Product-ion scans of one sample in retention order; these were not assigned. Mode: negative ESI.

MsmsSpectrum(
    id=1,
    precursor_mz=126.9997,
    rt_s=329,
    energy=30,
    m_z=[98.580, 104.789],
    ab=[1.00, 0.82]
)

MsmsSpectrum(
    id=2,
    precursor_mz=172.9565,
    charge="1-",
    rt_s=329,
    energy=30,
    m_z=[154.946, 172.956],
    ab=[1.00, 0.19]
)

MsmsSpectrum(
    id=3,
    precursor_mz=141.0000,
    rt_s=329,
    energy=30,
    m_z=[85.474, 87.632, 90.573, 104.995],
    ab=[0.92, 0.94, 0.79, 1.00]
)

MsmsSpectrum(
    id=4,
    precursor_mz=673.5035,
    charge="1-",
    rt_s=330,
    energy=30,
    m_z=[197.094, 197.115, 230.142, 272.107, 304.191, 304.226, 365.943],
    ab=[0.55, 1.00, 0.21, 0.19, 0.28, 0.24, 0.20]
)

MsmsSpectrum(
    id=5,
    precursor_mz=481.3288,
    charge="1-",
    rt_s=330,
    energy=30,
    m_z=[78.567, 203.079, 298.457, 329.144, 404.239],
    ab=[0.78, 1.00, 0.62, 0.58, 0.61]
)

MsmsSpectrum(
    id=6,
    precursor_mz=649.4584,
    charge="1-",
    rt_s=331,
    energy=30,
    m_z=[188.923, 196.802, 243.154, 304.212],
    ab=[0.12, 1.00, 0.12, 0.23]
)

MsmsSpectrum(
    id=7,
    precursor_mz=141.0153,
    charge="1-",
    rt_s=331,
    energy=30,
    m_z=[87.249, 101.138],
    ab=[1.00, 0.83]
)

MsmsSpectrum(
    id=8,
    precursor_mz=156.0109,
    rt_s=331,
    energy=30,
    m_z=[78.972, 79.980, 92.049, 156.011],
    ab=[0.04, 0.02, 0.43, 1.00]
)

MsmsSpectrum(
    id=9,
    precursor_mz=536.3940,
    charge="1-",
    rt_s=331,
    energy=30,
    m_z=[81.805, 92.944, 115.269, 120.652, 134.458, 138.597, 198.445, 238.056, 430.402],
    ab=[0.89, 0.97, 0.89, 0.87, 1.00, 0.89, 0.93, 0.76, 0.98]
)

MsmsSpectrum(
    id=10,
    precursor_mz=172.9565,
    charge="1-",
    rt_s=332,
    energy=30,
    m_z=[154.946, 172.956],
    ab=[1.00, 0.21]
)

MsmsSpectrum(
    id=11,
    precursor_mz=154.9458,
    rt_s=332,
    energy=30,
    m_z=[72.991, 101.894, 154.946],
    ab=[0.02, 0.01, 1.00]
)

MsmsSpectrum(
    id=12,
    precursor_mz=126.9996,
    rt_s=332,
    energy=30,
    m_z=[75.782, 76.395, 83.003, 93.307, 95.406],
    ab=[0.90, 0.88, 0.82, 0.98, 1.00]
)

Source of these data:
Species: Homo sapiens
Instrument: Thermo Q Exactive Plus Orbitrap
Sample: time: time point 14; method: CSH, negative mode; material: jejunum lumen supernatant; factor: Time point 14
Dataset: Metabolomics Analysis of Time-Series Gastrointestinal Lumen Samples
